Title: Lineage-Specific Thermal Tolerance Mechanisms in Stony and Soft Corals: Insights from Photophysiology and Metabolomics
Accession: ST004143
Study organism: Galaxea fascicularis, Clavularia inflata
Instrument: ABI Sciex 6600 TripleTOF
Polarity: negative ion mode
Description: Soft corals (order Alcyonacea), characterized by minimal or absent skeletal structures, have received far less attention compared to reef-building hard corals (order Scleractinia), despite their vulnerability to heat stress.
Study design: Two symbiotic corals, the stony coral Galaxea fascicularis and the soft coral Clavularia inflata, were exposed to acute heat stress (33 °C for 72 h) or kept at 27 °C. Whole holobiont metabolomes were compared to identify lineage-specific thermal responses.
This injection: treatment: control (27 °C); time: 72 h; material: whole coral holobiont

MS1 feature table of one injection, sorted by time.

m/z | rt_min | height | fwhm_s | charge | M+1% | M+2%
151.026 | 1.91 | 7.9e5 | 29 | - | - | -
289.913 | 1.93 | 9.4e6 | 14 | 1 | 9 | 103
796.631 | 1.93 | 8.1e6 | 6 | 1 | 56 | 17
89.024 | 1.93 | 8.0e6 | 3 | - | - | -
152.986 | 1.93 | 4.8e6 | 7 | - | - | -
517.305 | 1.93 | 3.6e6 | 5 | - | - | -
602.464 | 1.93 | 3.3e6 | 7 | 1 | 37 | -
309.207 | 1.93 | 3.1e6 | 4 | - | - | -
818.592 | 1.93 | 2.8e6 | 7 | - | - | -
432.108 | 1.93 | 2.1e6 | 16 | - | - | -
692.459 | 1.93 | 1.6e6 | 7 | - | - | -
533.233 | 1.93 | 1.4e6 | 6 | - | - | -
522.273 | 1.93 | 1.4e6 | 19 | - | - | -
450.334 | 1.93 | 1.3e6 | 11 | - | - | -
326.883 | 1.93 | 1.3e6 | 14 | - | - | -
409.272 | 1.93 | 1.3e6 | 7 | - | - | -
345.171 | 1.93 | 1.0e6 | 11 | - | - | -
245.963 | 1.93 | 1.0e6 | 13 | - | - | -
129.989 | 1.93 | 8.2e5 | 5 | - | - | -
588.448 | 1.94 | 4.8e6 | 7 | 1 | 32 | -
323.187 | 1.94 | 4.7e6 | 11 | - | - | -
872.610 | 1.94 | 4.6e6 | 7 | 1 | 73 | -
392.146 | 1.94 | 3.8e6 | 10 | - | - | -
335.223 | 1.94 | 3.6e6 | 15 | - | - | -
378.094 | 1.94 | 2.9e6 | 12 | - | - | -
819.595 | 1.94 | 2.5e6 | 5 | - | - | -
306.082 | 1.94 | 2.2e6 | 7 | - | - | -
267.983 | 1.94 | 2.2e6 | 10 | - | - | -
186.031 | 1.94 | 1.9e6 | 18 | - | - | -
181.042 | 1.94 | 1.8e6 | 4 | - | - | -
208.046 | 1.94 | 1.7e6 | 7 | - | - | -
234.062 | 1.94 | 1.7e6 | 7 | - | - | -
845.611 | 1.94 | 1.6e6 | 7 | - | - | -
155.036 | 1.94 | 1.6e6 | 14 | - | - | -
86.958 | 1.94 | 1.2e6 | 5 | - | - | -
409.296 | 1.94 | 1.2e6 | 5 | - | - | -
181.062 | 1.94 | 1.2e6 | 9 | - | - | -
368.216 | 1.94 | 9.7e5 | 6 | - | - | -
210.041 | 1.94 | 8.4e5 | 30 | - | - | -
257.942 | 1.94 | 8.2e5 | 8 | - | - | -
205.062 | 1.94 | 8.0e5 | 10 | - | - | -
136.991 | 1.95 | 1.2e7 | 7 | - | - | -
160.038 | 1.95 | 8.0e6 | 10 | 1 | 21 | -
95.014 | 1.95 | 5.9e6 | 10 | - | - | -
337.239 | 1.95 | 2.9e6 | 4 | - | - | -
303.160 | 1.95 | 2.6e6 | 8 | - | - | -
497.148 | 1.95 | 1.8e6 | 4 | - | - | -
81.035 | 1.95 | 1.4e6 | 11 | - | - | -
445.150 | 1.95 | 1.2e6 | 5 | - | - | -
98.956 | 1.95 | 1.2e6 | 3 | - | - | -
216.981 | 1.95 | 1.0e6 | 4 | - | - | -
131.035 | 1.96 | 1.2e7 | 9 | - | - | -
494.240 | 1.96 | 9.8e6 | 3 | 1 | 31 | -
243.175 | 1.96 | 8.0e6 | 3 | - | - | -
694.220 | 1.96 | 7.7e6 | 5 | 1 | 31 | -
83.014 | 1.96 | 7.6e6 | 9 | - | - | -
119.976 | 1.96 | 6.6e6 | 14 | - | - | -
307.192 | 1.96 | 6.1e6 | 6 | 1 | 21 | -
259.170 | 1.96 | 5.2e6 | 4 | - | - | -
637.429 | 1.96 | 3.6e6 | 8 | 1 | 46 | -
207.051 | 1.96 | 3.5e6 | 9 | - | - | -
277.069 | 1.96 | 2.2e6 | 7 | - | - | -
407.281 | 1.96 | 2.0e6 | 5 | - | - | -
492.224 | 1.96 | 1.9e6 | 7 | - | - | -
241.160 | 1.96 | 1.9e6 | 8 | - | - | -
235.057 | 1.96 | 1.7e6 | 9 | - | - | -
268.086 | 1.96 | 1.7e6 | 9 | - | - | -
157.015 | 1.96 | 1.5e6 | 14 | - | - | -
637.472 | 1.96 | 1.4e6 | 10 | - | - | -
209.082 | 1.96 | 1.2e6 | 4 | - | - | -
767.579 | 1.96 | 1.0e6 | 21 | - | - | -
89.024 | 1.97 | 9.6e6 | 7 | - | - | -
610.408 | 1.97 | 5.2e6 | 9 | 1 | 39 | 26
292.058 | 1.97 | 5.0e6 | 5 | - | - | -
891.293 | 1.97 | 4.8e6 | 6 | 1 | 35 | -
115.040 | 1.97 | 3.8e6 | 13 | - | - | -
533.371 | 1.97 | 2.1e6 | 5 | - | - | -
308.089 | 1.97 | 2.0e6 | 12 | - | - | -
269.981 | 1.97 | 1.9e6 | 13 | - | - | -
99.045 | 1.97 | 1.7e6 | 11 | - | - | -
350.205 | 1.97 | 1.5e6 | 8 | - | - | -
237.052 | 1.97 | 1.3e6 | 18 | - | - | -
538.267 | 1.97 | 1.2e6 | 8 | - | - | -
647.405 | 1.97 | 1.2e6 | 9 | - | - | -
939.608 | 1.97 | 9.7e5 | 5 | - | - | -
453.159 | 1.97 | 9.6e5 | 3 | - | - | -
85.029 | 1.98 | 6.4e6 | 15 | - | - | -
664.428 | 1.98 | 5.4e6 | 7 | 1 | 48 | -
437.375 | 1.98 | 5.2e6 | 7 | 1 | 30 | -
79.957 | 1.98 | 4.4e6 | 5 | - | - | -
464.386 | 1.98 | 4.2e6 | 7 | - | - | -
367.213 | 1.98 | 4.0e6 | 13 | - | - | -
540.282 | 1.98 | 3.9e6 | 9 | - | - | -
754.584 | 1.98 | 3.6e6 | 6 | 1 | 65 | -
323.099 | 1.98 | 3.4e6 | 10 | - | - | -
1088.366 | 1.98 | 2.6e6 | 5 | - | - | -
223.076 | 1.98 | 2.0e6 | 7 | - | - | -
265.057 | 1.98 | 1.9e6 | 9 | - | - | -
381.265 | 1.98 | 1.7e6 | 6 | - | - | -
617.439 | 1.98 | 1.5e6 | 5 | - | - | -
118.965 | 1.98 | 1.5e6 | 81 | - | - | -
209.119 | 1.98 | 1.4e6 | 4 | - | - | -
136.015 | 1.98 | 1.3e6 | 50 | - | - | -
355.115 | 1.98 | 1.2e6 | 7 | - | - | -
319.155 | 1.98 | 1.2e6 | 8 | - | - | -
324.190 | 1.98 | 9.5e5 | 4 | - | - | -
259.061 | 1.99 | 4.9e6 | 8 | - | - | -
830.563 | 1.99 | 4.1e6 | 6 | 1 | 48 | -
325.202 | 1.99 | 3.7e6 | 7 | - | - | -
144.038 | 1.99 | 2.8e6 | 9 | - | - | -
211.098 | 1.99 | 2.8e6 | 6 | - | - | -
596.394 | 1.99 | 2.4e6 | 5 | - | - | -
269.212 | 1.99 | 2.4e6 | 13 | - | - | -
572.417 | 1.99 | 2.1e6 | 4 | - | - | -
271.228 | 1.99 | 2.1e6 | 16 | - | - | -
519.357 | 1.99 | 2.0e6 | 8 | - | - | -
635.221 | 1.99 | 2.0e6 | 23 | - | - | -
696.508 | 1.99 | 1.7e6 | 11 | - | - | -
830.288 | 1.99 | 1.4e6 | 4 | - | - | -
261.007 | 1.99 | 8.9e5 | 9 | - | - | -
349.202 | 2.00 | 5.4e6 | 9 | - | - | -
740.569 | 2.00 | 4.3e6 | 5 | 1 | 52 | -
275.077 | 2.00 | 4.3e6 | 10 | - | - | -
347.186 | 2.00 | 4.0e6 | 24 | - | - | -
633.215 | 2.00 | 2.4e6 | 6 | - | - | -
623.413 | 2.00 | 1.9e6 | 3 | - | - | -
183.048 | 2.00 | 1.8e6 | 7 | - | - | -
167.036 | 2.00 | 1.8e6 | 53 | - | - | -
694.406 | 2.00 | 1.5e6 | 6 | - | - | -
232.042 | 2.00 | 1.3e6 | 5 | - | - | -
215.056 | 2.00 | 1.3e6 | 9 | - | - | -
816.549 | 2.00 | 1.1e6 | 6 | - | - | -
340.107 | 2.00 | 1.0e6 | 3 | - | - | -
764.527 | 2.00 | 9.6e5 | 4 | - | - | -
125.024 | 2.01 | 6.8e6 | 11 | - | - | -
358.162 | 2.01 | 3.9e6 | 11 | - | - | -
431.167 | 2.01 | 2.9e6 | 7 | - | - | -
321.171 | 2.01 | 2.8e6 | 11 | - | - | -
450.371 | 2.01 | 2.7e6 | 6 | - | - | -
766.539 | 2.01 | 2.6e6 | 7 | - | - | -
423.359 | 2.01 | 2.4e6 | 7 | - | - | -
202.072 | 2.01 | 2.4e6 | 11 | - | - | -
762.530 | 2.01 | 2.2e6 | 5 | - | - | -
633.388 | 2.01 | 1.4e6 | 7 | - | - | -
80.729 | 2.01 | 1.4e6 | 3 | - | - | -
197.118 | 2.01 | 1.3e6 | 3 | - | - | -
334.211 | 2.01 | 1.2e6 | 9 | - | - | -
287.077 | 2.01 | 1.2e6 | 8 | - | - | -
197.057 | 2.01 | 1.1e6 | 7 | - | - | -
191.046 | 2.01 | 8.4e5 | 6 | - | - | -
582.378 | 2.02 | 1.3e7 | 5 | 1 | 35 | 31
478.330 | 2.02 | 1.2e7 | 7 | 1 | 24 | -
609.397 | 2.02 | 8.6e6 | 5 | - | - | -
135.031 | 2.02 | 7.2e6 | 87 | - | - | -
589.407 | 2.02 | 4.1e6 | 5 | 1 | 38 | -
306.120 | 2.02 | 3.7e6 | 8 | - | - | -
79.957 | 2.02 | 3.5e6 | 7 | - | - | -
570.401 | 2.02 | 3.2e6 | 4 | 1 | 43 | -
72.993 | 2.02 | 2.6e6 | 71 | - | - | -
309.058 | 2.02 | 2.2e6 | 10 | - | - | -
189.129 | 2.02 | 1.9e6 | 6 | - | - | -
231.087 | 2.02 | 1.5e6 | 6 | - | - | -
84.009 | 2.02 | 1.5e6 | 23 | - | - | -
245.067 | 2.02 | 1.3e6 | 7 | - | - | -
300.086 | 2.02 | 1.3e6 | 10 | - | - | -
127.999 | 2.02 | 9.5e5 | 16 | - | - | -
315.197 | 2.03 | 6.5e6 | 5 | 1 | 21 | -
132.045 | 2.03 | 5.8e6 | 13 | - | - | -
365.197 | 2.03 | 3.1e6 | 13 | - | - | -
273.073 | 2.03 | 2.9e6 | 10 | - | - | -
233.118 | 2.03 | 2.1e6 | 9 | - | - | -
342.167 | 2.03 | 2.0e6 | 7 | - | - | -
501.346 | 2.03 | 1.4e6 | 4 | - | - | -
94.005 | 2.03 | 1.3e6 | 38 | - | - | -
147.031 | 2.03 | 1.3e6 | 28 | - | - | -
105.019 | 2.03 | 1.3e6 | 12 | - | - | -
107.050 | 2.03 | 1.2e6 | 13 | - | - | -
625.418 | 2.03 | 1.2e6 | 4 | - | - | -
150.032 | 2.03 | 1.2e6 | 15 | - | - | -
145.015 | 2.03 | 9.5e5 | 21 | - | - | -
167.046 | 2.03 | 9.0e5 | 5 | - | - | -
619.373 | 2.05 | 8.9e6 | 13 | 1 | 30 | -
409.344 | 2.05 | 8.1e6 | 7 | 1 | 25 | -
436.355 | 2.05 | 6.7e6 | 7 | 1 | 27 | -
491.326 | 2.05 | 5.3e6 | 7 | 1 | 19 | -
135.045 | 2.05 | 5.3e6 | 15 | - | - | -
333.207 | 2.05 | 5.2e6 | 16 | - | - | -
544.386 | 2.05 | 3.3e6 | 5 | - | - | -
169.087 | 2.05 | 2.9e6 | 7 | - | - | -
393.192 | 2.05 | 2.4e6 | 9 | - | - | -
271.207 | 2.05 | 2.3e6 | 6 | - | - | -
464.315 | 2.05 | 2.1e6 | 7 | - | - | -
213.113 | 2.05 | 1.6e6 | 6 | - | - | -
162.056 | 2.05 | 1.6e6 | 14 | - | - | -
471.075 | 2.05 | 1.4e6 | 8 | - | - | -
498.198 | 2.05 | 1.2e6 | 11 | - | - | -
355.191 | 2.05 | 1.1e6 | 15 | - | - | -
200.068 | 2.05 | 9.7e5 | 19 | - | - | -
151.026 | 2.05 | 8.9e5 | 38 | - | - | -
195.103 | 2.06 | 1.0e7 | 6 | 1 | 13 | -
487.331 | 2.06 | 8.2e6 | 5 | - | - | -
214.018 | 2.06 | 5.7e6 | 13 | 1 | 21 | -
421.273 | 2.06 | 3.4e6 | 15 | - | - | -
284.045 | 2.06 | 2.4e6 | 14 | - | - | -
698.521 | 2.06 | 1.6e6 | 6 | - | - | -
541.386 | 2.06 | 1.6e6 | 10 | - | - | -
681.263 | 2.06 | 1.5e6 | 7 | - | - | -
767.543 | 2.06 | 1.3e6 | 10 | - | - | -
80.002 | 2.06 | 1.1e6 | 41 | - | - | -
276.205 | 2.06 | 9.2e5 | 14 | - | - | -
493.313 | 2.06 | 8.9e5 | 9 | - | - | -
89.014 | 2.07 | 7.7e6 | 45 | - | - | -
953.527 | 2.07 | 1.4e6 | 16 | - | - | -
123.020 | 2.07 | 1.1e6 | 6 | - | - | -
234.041 | 2.07 | 7.2e5 | 6 | - | - | -
230.997 | 2.08 | 6.4e6 | 21 | - | - | -
96.977 | 2.08 | 1.7e6 | 14 | - | - | -
381.229 | 2.08 | 1.2e6 | 10 | - | - | -
506.324 | 2.08 | 8.8e5 | 9 | - | - | -
200.986 | 2.09 | 9.5e6 | 18 | 1 | 10 | -
150.056 | 2.09 | 5.1e6 | 19 | - | - | -
244.009 | 2.09 | 2.7e6 | 11 | - | - | -
157.087 | 2.09 | 2.4e6 | 12 | - | - | -
666.498 | 2.09 | 1.4e6 | 4 | - | - | -
477.311 | 2.09 | 1.4e6 | 8 | - | - | -
86.001 | 2.09 | 1.1e6 | 17 | - | - | -
927.511 | 2.09 | 9.3e5 | 16 | - | - | -
822.621 | 2.09 | 8.3e5 | 8 | - | - | -
447.288 | 2.09 | 8.0e5 | 7 | - | - | -
129.019 | 2.10 | 6.4e6 | 20 | - | - | -
492.310 | 2.10 | 3.4e6 | 12 | - | - | -
121.030 | 2.10 | 2.4e6 | 17 | - | - | -
165.056 | 2.10 | 1.8e6 | 13 | - | - | -
853.609 | 2.10 | 1.4e6 | 9 | - | - | -
406.126 | 2.10 | 7.4e5 | 17 | - | - | -
170.011 | 2.10 | 7.3e5 | 7 | - | - | -
127.974 | 2.10 | 7.0e5 | 21 | - | - | -
405.040 | 2.11 | 1.1e7 | 17 | - | - | -
188.398 | 2.11 | 2.3e6 | 32 | - | - | -
308.037 | 2.11 | 2.2e6 | 5 | - | - | -
373.115 | 2.11 | 2.1e6 | 15 | - | - | -
136.943 | 2.11 | 2.0e6 | 42 | - | - | -
478.294 | 2.11 | 1.9e6 | 8 | - | - | -
241.073 | 2.11 | 1.4e6 | 13 | - | - | -
1043.541 | 2.11 | 1.3e6 | 4 | - | - | -
110.940 | 2.11 | 1.3e6 | 37 | - | - | -
153.031 | 2.11 | 1.2e6 | 9 | - | - | -
610.232 | 2.11 | 1.1e6 | 6 | - | - | -
202.036 | 2.11 | 8.8e5 | 6 | - | - | -
188.047 | 2.11 | 7.5e5 | 13 | - | - | -
121.041 | 2.11 | 7.1e5 | 6 | - | - | -
368.216 | 2.11 | 7.0e5 | 5 | - | - | -
157.062 | 2.12 | 1.2e7 | 5 | 1 | 7 | -
233.013 | 2.12 | 5.6e6 | 19 | - | - | -
127.051 | 2.12 | 2.2e6 | 5 | - | - | -
183.041 | 2.12 | 1.9e6 | 6 | - | - | -
523.256 | 2.12 | 1.8e6 | 8 | - | - | -
112.004 | 2.12 | 1.4e6 | 10 | - | - | -
363.180 | 2.12 | 1.3e6 | 17 | - | - | -
247.017 | 2.12 | 1.0e6 | 16 | - | - | -
507.321 | 2.12 | 8.8e5 | 8 | - | - | -
103.017 | 2.12 | 7.6e5 | 13 | - | - | -
174.041 | 2.12 | 7.5e5 | 7 | - | - | -
133.041 | 2.12 | 6.1e5 | 8 | - | - | -
154.015 | 2.13 | 2.1e6 | 5 | - | - | -
260.024 | 2.13 | 1.9e6 | 18 | - | - | -
406.043 | 2.15 | 2.1e6 | 17 | - | - | -
525.271 | 2.15 | 1.3e6 | 9 | - | - | -
236.984 | 2.15 | 1.1e6 | 9 | - | - | -
136.999 | 2.15 | 8.4e5 | 7 | - | - | -
640.471 | 2.15 | 8.3e5 | 8 | - | - | -
367.126 | 2.16 | 1.8e6 | 8 | - | - | -
929.525 | 2.16 | 1.7e6 | 17 | - | - | -
515.362 | 2.16 | 1.3e6 | 12 | - | - | -
216.981 | 2.16 | 1.1e6 | 32 | - | - | -
1017.525 | 2.16 | 1.0e6 | 7 | - | - | -
304.812 | 2.16 | 9.6e5 | 21 | - | - | -
812.583 | 2.16 | 9.5e5 | 15 | - | - | -
377.120 | 2.16 | 7.7e5 | 5 | - | - | -
151.015 | 2.16 | 7.3e5 | 15 | - | - | -
167.071 | 2.16 | 6.9e5 | 9 | - | - | -
195.025 | 2.16 | 6.6e5 | 7 | - | - | -
178.062 | 2.17 | 4.7e6 | 18 | - | - | -
82.030 | 2.17 | 4.6e6 | 42 | - | - | -
79.957 | 2.17 | 2.3e6 | 8 | - | - | -
620.430 | 2.17 | 1.6e6 | 8 | - | - | -
834.565 | 2.17 | 1.2e6 | 16 | - | - | -
80.965 | 2.17 | 1.1e6 | 19 | - | - | -
107.044 | 2.17 | 5.9e5 | 5 | - | - | -
93.009 | 2.18 | 1.1e7 | 70 | - | - | -
814.606 | 2.18 | 3.3e6 | 5 | 1 | 49 | -
151.051 | 2.18 | 2.5e6 | 21 | - | - | -
694.530 | 2.18 | 1.7e6 | 5 | 1 | 41 | -
796.591 | 2.18 | 1.6e6 | 10 | 1 | 52 | -
208.048 | 2.18 | 1.5e6 | 11 | - | - | -
501.346 | 2.18 | 1.3e6 | 5 | - | - | -
260.078 | 2.18 | 1.1e6 | 22 | - | - | -
836.581 | 2.18 | 1.0e6 | 17 | - | - | -
124.004 | 2.18 | 7.4e5 | 5 | - | - | -
96.057 | 2.18 | 5.7e5 | 3 | - | - | -
997.556 | 2.19 | 5.7e6 | 6 | 1 | 55 | 30
513.355 | 2.19 | 1.4e6 | 5 | - | - | -
234.016 | 2.19 | 1.1e6 | 21 | - | - | -
215.023 | 2.19 | 7.7e5 | 7 | - | - | -
527.370 | 2.19 | 7.3e5 | 5 | - | - | -
653.503 | 2.20 | 3.3e6 | 5 | 1 | 58 | -
172.007 | 2.20 | 1.5e6 | 5 | - | - | -
294.120 | 2.20 | 1.5e6 | 7 | - | - | -
491.223 | 2.20 | 1.1e6 | 19 | - | - | -
98.976 | 2.20 | 7.9e5 | 6 | - | - | -
1069.556 | 2.21 | 1.1e7 | 17 | 1 | 68 | 29
487.331 | 2.21 | 9.9e6 | 5 | 1 | 29 | -
460.320 | 2.21 | 5.3e6 | 5 | 1 | 28 | -
263.023 | 2.21 | 2.1e6 | 19 | - | - | -
211.997 | 2.21 | 1.2e6 | 7 | - | - | -
558.365 | 2.21 | 1.1e6 | 5 | - | - | -
342.034 | 2.21 | 1.0e6 | 11 | - | - | -
543.281 | 2.21 | 9.7e5 | 9 | - | - | -
666.498 | 2.22 | 2.4e6 | 5 | - | - | -
969.525 | 2.22 | 1.2e6 | 7 | 1 | 62 | -
281.249 | 2.22 | 8.9e5 | 12 | - | - | -
240.018 | 2.22 | 7.4e5 | 7 | - | - | -
309.134 | 2.23 | 5.9e6 | 16 | 1 | 22 | -
493.191 | 2.23 | 8.0e5 | 10 | - | - | -
279.066 | 2.24 | 5.1e6 | 21 | 1 | 12 | -
112.015 | 2.24 | 3.6e6 | 45 | - | - | -
1072.565 | 2.24 | 1.3e6 | 14 | - | - | -
668.514 | 2.24 | 9.3e5 | 3 | - | - | -
148.040 | 2.24 | 7.4e5 | 11 | - | - | -
323.187 | 2.24 | 6.6e5 | 7 | - | - | -
203.083 | 2.25 | 1.5e6 | 13 | - | - | -
164.002 | 2.25 | 1.3e6 | 15 | - | - | -
124.004 | 2.25 | 1.3e6 | 6 | - | - | -
758.542 | 2.25 | 1.2e6 | 3 | - | - | -
842.593 | 2.25 | 1.1e6 | 15 | 1 | 57 | -
200.057 | 2.25 | 9.8e5 | 30 | - | - | -
455.376 | 2.25 | 8.1e5 | 3 | - | - | -
132.082 | 2.27 | 7.9e6 | 10 | 1 | 15 | -
176.072 | 2.27 | 2.8e6 | 11 | - | - | -
227.997 | 2.27 | 2.7e6 | 38 | - | - | -
84.028 | 2.27 | 1.0e6 | 34 | - | - | -
126.056 | 2.27 | 1.0e6 | 25 | - | - | -
535.474 | 2.27 | 8.6e5 | 6 | - | - | -
331.192 | 2.27 | 8.0e5 | 4 | - | - | -
359.100 | 2.27 | 7.8e5 | 11 | - | - | -
79.030 | 2.28 | 7.2e6 | 40 | - | - | -
190.018 | 2.28 | 7.1e6 | 15 | - | - | -
179.071 | 2.28 | 1.1e6 | 15 | - | - | -
379.082 | 2.28 | 1.0e6 | 4 | - | - | -
74.025 | 2.28 | 1.0e6 | 32 | - | - | -
139.051 | 2.28 | 9.7e5 | 37 | - | - | -
426.050 | 2.28 | 7.6e5 | 6 | - | - | -
837.568 | 2.28 | 5.9e5 | 4 | - | - | -
523.474 | 2.29 | 2.3e6 | 8 | - | - | -
297.066 | 2.29 | 1.4e6 | 7 | - | - | -
279.233 | 2.29 | 8.3e5 | 15 | - | - | -
495.310 | 2.29 | 7.5e5 | 9 | - | - | -
936.576 | 2.30 | 3.6e6 | 3 | 1 | 71 | -
919.561 | 2.30 | 2.9e6 | 3 | 1 | 60 | -
862.538 | 2.30 | 2.5e6 | 3 | - | - | -
330.083 | 2.30 | 2.3e6 | 7 | - | - | -
497.325 | 2.30 | 2.3e6 | 10 | 1 | 27 | -
537.489 | 2.30 | 2.1e6 | 7 | 1 | 44 | -
312.073 | 2.30 | 2.0e6 | 5 | - | - | -
784.513 | 2.30 | 2.0e6 | 15 | 1 | 49 | -
1043.541 | 2.30 | 1.5e6 | 5 | 1 | 65 | -
521.458 | 2.30 | 1.1e6 | 10 | - | - | -
796.560 | 2.30 | 9.3e5 | 5 | - | - | -
72.009 | 2.30 | 8.5e5 | 31 | - | - | -
246.062 | 2.30 | 8.2e5 | 4 | - | - | -
378.094 | 2.30 | 7.7e5 | 8 | - | - | -
218.031 | 2.30 | 6.5e5 | 6 | - | - | -
551.505 | 2.30 | 6.5e5 | 5 | - | - | -
165.092 | 2.31 | 2.7e6 | 14 | - | - | -
628.288 | 2.31 | 1.7e6 | 7 | - | - | -
380.110 | 2.31 | 1.4e6 | 34 | - | - | -
156.057 | 2.31 | 9.9e5 | 44 | - | - | -
268.083 | 2.31 | 8.8e5 | 5 | - | - | -
527.370 | 2.31 | 8.0e5 | 4 | - | - | -
98.976 | 2.31 | 7.6e5 | 5 | - | - | -
252.099 | 2.31 | 6.4e5 | 5 | - | - | -
930.610 | 2.32 | 4.7e6 | 4 | 1 | 64 | -
913.594 | 2.32 | 4.3e6 | 3 | - | - | -
224.068 | 2.32 | 2.8e6 | 20 | - | - | -
524.477 | 2.32 | 1.1e6 | 5 | - | - | -
242.176 | 2.32 | 8.2e5 | 9 | - | - | -
555.239 | 2.32 | 8.0e5 | 3 | - | - | -
555.330 | 2.32 | 6.8e5 | 3 | - | - | -
577.268 | 2.32 | 6.5e5 | 5 | - | - | -
146.000 | 2.32 | 5.7e5 | 4 | - | - | -
353.233 | 2.33 | 6.2e6 | 21 | - | - | -
214.072 | 2.33 | 2.8e6 | 32 | - | - | -
508.412 | 2.33 | 1.2e6 | 5 | - | - | -
1017.526 | 2.33 | 1.1e6 | 4 | 1 | 61 | -
510.461 | 2.33 | 1.1e6 | 8 | - | - | -
555.228 | 2.33 | 1.0e6 | 5 | - | - | -
174.020 | 2.33 | 8.0e5 | 12 | - | - | -
284.125 | 2.34 | 5.0e6 | 9 | - | - | -
257.114 | 2.34 | 2.5e6 | 9 | - | - | -
83.394 | 2.34 | 1.2e6 | 3 | - | - | -
